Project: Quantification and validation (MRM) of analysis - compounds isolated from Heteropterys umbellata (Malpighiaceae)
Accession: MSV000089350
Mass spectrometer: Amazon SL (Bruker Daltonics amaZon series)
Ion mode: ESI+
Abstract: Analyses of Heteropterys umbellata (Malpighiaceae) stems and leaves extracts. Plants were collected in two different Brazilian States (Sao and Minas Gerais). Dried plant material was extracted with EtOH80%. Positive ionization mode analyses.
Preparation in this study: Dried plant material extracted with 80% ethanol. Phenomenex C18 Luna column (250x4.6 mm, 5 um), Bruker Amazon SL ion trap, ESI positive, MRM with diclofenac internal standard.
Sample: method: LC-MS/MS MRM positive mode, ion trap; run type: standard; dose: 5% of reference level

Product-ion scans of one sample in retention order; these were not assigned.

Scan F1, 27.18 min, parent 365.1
363.2 (5), 365.2 (100)

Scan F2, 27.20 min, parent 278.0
276.2 (98), 276.5 (28), 277.7 (100), 278.2 (70)

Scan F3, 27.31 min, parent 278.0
276.2 (100), 278.2 (78)

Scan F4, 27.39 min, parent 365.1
363.0 (55), 365.1 (100)

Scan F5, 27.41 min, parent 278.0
276.1 (100), 276.5 (11), 278.1 (87)

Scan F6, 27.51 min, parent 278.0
276.1 (92), 276.3 (18), 276.5 (11), 278.0 (100)

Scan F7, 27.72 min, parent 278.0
276.2 (10), 278.1 (100), 278.3 (17)

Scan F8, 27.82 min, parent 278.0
276.1 (49), 278.1 (100), 278.3 (35)

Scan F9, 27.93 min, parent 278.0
273.8 (2), 276.1 (54), 278.1 (100), 278.3 (35)

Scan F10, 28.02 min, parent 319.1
318.2 (100), 319.1 (56)

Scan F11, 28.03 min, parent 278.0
276.1 (100), 278.1 (65)

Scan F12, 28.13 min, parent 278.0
276.1 (100), 278.0 (58), 278.1 (10)

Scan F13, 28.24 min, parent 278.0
275.9 (6), 276.3 (22), 277.9 (100)

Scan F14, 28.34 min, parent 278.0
276.3 (12), 277.9 (100), 278.2 (30)

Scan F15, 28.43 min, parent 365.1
364.2 (12), 365.2 (100), 365.4 (5)

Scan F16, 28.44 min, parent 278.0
276.3 (50), 277.9 (100), 278.2 (90)

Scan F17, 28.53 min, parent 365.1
363.2 (4), 365.2 (100)

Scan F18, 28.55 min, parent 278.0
276.2 (100), 278.2 (57)

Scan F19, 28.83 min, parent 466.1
464.9 (45), 465.3 (10), 466.3 (100)

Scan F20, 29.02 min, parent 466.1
464.1 (100), 466.1 (35)

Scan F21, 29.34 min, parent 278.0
276.1 (2), 278.0 (100), 278.1 (7)

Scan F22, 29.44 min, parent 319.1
317.2 (27), 319.0 (100), 319.2 (15)

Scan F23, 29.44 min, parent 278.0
276.8 (2), 277.2 (41), 277.5 (3), 278.0 (100), 278.3 (2)

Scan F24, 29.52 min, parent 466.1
464.7 (7), 465.3 (100), 466.2 (26)

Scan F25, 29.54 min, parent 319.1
318.2 (100), 319.3 (31)

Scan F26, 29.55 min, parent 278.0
276.1 (9), 278.0 (100), 278.2 (16)

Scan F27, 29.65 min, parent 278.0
276.1 (14), 278.0 (100), 278.2 (21)

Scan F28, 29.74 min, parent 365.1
363.1 (100), 363.2 (27), 365.1 (59), 365.3 (8)

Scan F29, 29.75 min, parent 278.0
276.1 (13), 277.7 (1), 278.0 (100), 278.3 (11)

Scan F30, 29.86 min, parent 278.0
276.1 (21), 277.7 (2), 278.0 (100), 278.2 (12)

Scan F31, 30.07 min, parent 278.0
276.2 (8), 278.0 (100), 278.3 (11)

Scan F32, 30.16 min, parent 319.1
279.1 (28), 317.0 (12), 317.3 (2), 319.1 (100)

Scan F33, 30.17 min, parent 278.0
276.2 (59), 276.4 (16), 278.2 (100)

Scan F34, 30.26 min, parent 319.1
279.1 (34), 317.0 (15), 317.3 (3), 319.1 (100)

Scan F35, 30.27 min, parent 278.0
276.1 (84), 276.4 (22), 277.9 (100), 278.2 (71)

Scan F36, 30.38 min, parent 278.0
276.1 (50), 278.0 (100), 278.2 (31)

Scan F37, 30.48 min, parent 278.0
276.1 (7), 276.3 (4), 278.1 (100), 278.3 (6)

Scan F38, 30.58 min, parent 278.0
275.8 (8), 276.3 (5), 278.0 (100), 278.3 (1)

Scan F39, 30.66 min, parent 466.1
464.1 (51), 466.1 (100)

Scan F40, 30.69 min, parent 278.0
275.4 (7), 275.8 (11), 276.1 (14), 278.0 (100), 278.3 (25)

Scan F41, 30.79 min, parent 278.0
275.4 (11), 275.8 (20), 276.2 (46), 277.9 (100), 278.1 (65), 278.3 (17)

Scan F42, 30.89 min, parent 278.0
275.8 (35), 276.2 (62), 277.9 (100), 278.1 (62)

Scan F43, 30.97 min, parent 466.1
464.3 (37), 465.9 (100)

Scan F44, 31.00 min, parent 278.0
276.1 (7), 278.0 (100), 278.3 (15)

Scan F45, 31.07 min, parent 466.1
464.3 (17), 465.9 (100)

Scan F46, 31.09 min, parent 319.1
317.0 (9), 319.0 (100)

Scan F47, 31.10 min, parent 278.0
276.1 (2), 278.0 (100), 278.3 (13)

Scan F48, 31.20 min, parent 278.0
276.1 (16), 278.0 (100), 278.2 (8)

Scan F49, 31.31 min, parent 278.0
276.0 (29), 278.1 (100)

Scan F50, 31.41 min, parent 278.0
276.0 (31), 278.1 (100)

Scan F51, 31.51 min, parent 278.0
276.1 (18), 278.0 (100)

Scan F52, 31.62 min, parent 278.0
276.0 (9), 278.1 (100), 278.3 (7)

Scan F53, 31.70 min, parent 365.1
363.1 (14), 363.4 (21), 365.1 (100), 365.3 (23)

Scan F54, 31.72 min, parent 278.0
276.3 (16), 278.1 (100), 278.3 (14)

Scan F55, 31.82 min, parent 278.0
276.2 (77), 276.4 (28), 278.0 (100), 278.2 (7)

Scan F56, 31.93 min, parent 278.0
276.1 (79), 276.2 (10), 276.4 (18), 277.7 (15), 278.1 (100)

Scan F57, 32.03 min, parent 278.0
276.0 (48), 276.2 (9), 278.0 (100), 278.2 (31)

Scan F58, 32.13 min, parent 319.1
317.1 (100)

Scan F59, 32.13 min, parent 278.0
276.2 (15), 276.5 (15), 278.0 (100)

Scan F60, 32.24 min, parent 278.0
276.1 (24), 276.5 (9), 278.1 (100)

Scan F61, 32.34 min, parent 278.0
276.1 (22), 278.1 (100)

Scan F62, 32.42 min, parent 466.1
464.3 (50), 464.5 (6), 466.2 (30), 466.5 (100)

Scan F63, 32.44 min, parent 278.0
276.1 (6), 277.6 (3), 278.1 (100)

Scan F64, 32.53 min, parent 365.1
363.1 (93), 365.2 (100)

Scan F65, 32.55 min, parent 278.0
276.1 (54), 277.8 (84), 278.2 (100)

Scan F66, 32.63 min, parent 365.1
363.2 (33), 365.2 (100)

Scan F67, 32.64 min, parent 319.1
317.1 (99), 317.3 (5), 319.0 (100), 319.2 (8)

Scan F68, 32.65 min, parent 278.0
276.1 (100), 277.8 (76)

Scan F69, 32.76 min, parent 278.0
276.1 (100), 278.0 (25)

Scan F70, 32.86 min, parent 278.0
276.1 (100), 278.0 (82), 278.4 (19)

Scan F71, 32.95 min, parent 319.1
317.2 (57), 317.5 (27), 318.9 (22), 319.2 (100)

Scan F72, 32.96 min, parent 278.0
276.2 (84), 276.5 (46), 277.9 (72), 278.2 (100)

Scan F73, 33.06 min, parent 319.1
317.0 (30), 317.5 (16), 319.1 (100)

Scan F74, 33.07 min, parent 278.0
276.5 (48), 278.2 (100)

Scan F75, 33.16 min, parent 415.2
193.0 (23), 207.0 (22), 209.1 (54), 255.0 (100), 267.2 (41), 283.0 (47), 305.3 (31), 341.1 (41), 369.2 (32), 379.1 (28), 381.3 (34), 383.3 (24), 396.2 (43), 397.2 (46)

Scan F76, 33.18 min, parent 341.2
181.1 (15), 193.1 (11), 209.1 (95), 210.1 (13), 255.0 (18), 267.1 (22), 281.1 (16), 304.1 (23), 305.1 (22), 306.9 (11), 322.2 (14), 323.2 (30), 341.1 (100), 341.5 (26)

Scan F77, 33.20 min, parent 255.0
95.3 (31), 123.2 (25), 180.9 (100), 181.4 (7)

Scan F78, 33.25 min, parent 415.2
181.0 (18), 193.0 (19), 207.0 (18), 208.9 (43), 223.0 (44), 255.0 (71), 267.0 (100), 283.0 (30), 327.1 (41), 341.1 (52), 359.1 (20), 379.2 (20), 396.2 (25), 397.2 (42)

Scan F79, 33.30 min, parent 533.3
211.0 (52), 237.0 (40), 239.1 (87), 253.2 (54), 255.0 (54), 271.1 (100), 329.2 (40), 343.1 (67), 345.1 (71), 403.2 (33), 459.2 (41), 497.2 (52), 514.2 (33), 515.2 (43)

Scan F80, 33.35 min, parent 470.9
181.0 (29), 197.0 (48), 209.0 (100), 283.0 (72), 297.1 (37), 311.2 (47), 323.3 (30), 381.1 (28), 397.1 (35), 399.1 (40), 451.5 (50), 452.3 (43), 453.2 (67), 454.2 (43)

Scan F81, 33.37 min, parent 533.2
255.0 (56), 271.0 (44), 285.0 (42), 311.2 (33), 325.2 (29), 327.1 (77), 343.2 (42), 361.1 (40), 373.1 (50), 385.2 (34), 403.2 (100), 459.2 (65), 473.2 (30), 515.3 (60)

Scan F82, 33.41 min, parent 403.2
197.0 (43), 197.4 (4), 209.1 (47), 209.4 (3), 329.2 (69), 329.6 (7), 337.2 (100), 337.6 (9)

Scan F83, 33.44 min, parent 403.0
137.1 (10), 138.2 (13), 181.1 (17), 197.0 (54), 211.0 (9), 255.1 (92), 255.5 (10), 271.1 (15), 272.1 (10), 283.2 (35), 329.1 (100), 329.5 (13), 375.3 (12), 385.1 (31)

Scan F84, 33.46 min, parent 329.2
123.2 (5), 181.9 (8), 197.0 (62), 197.4 (6), 221.1 (17), 255.1 (100), 255.5 (10), 297.1 (32), 297.5 (3)
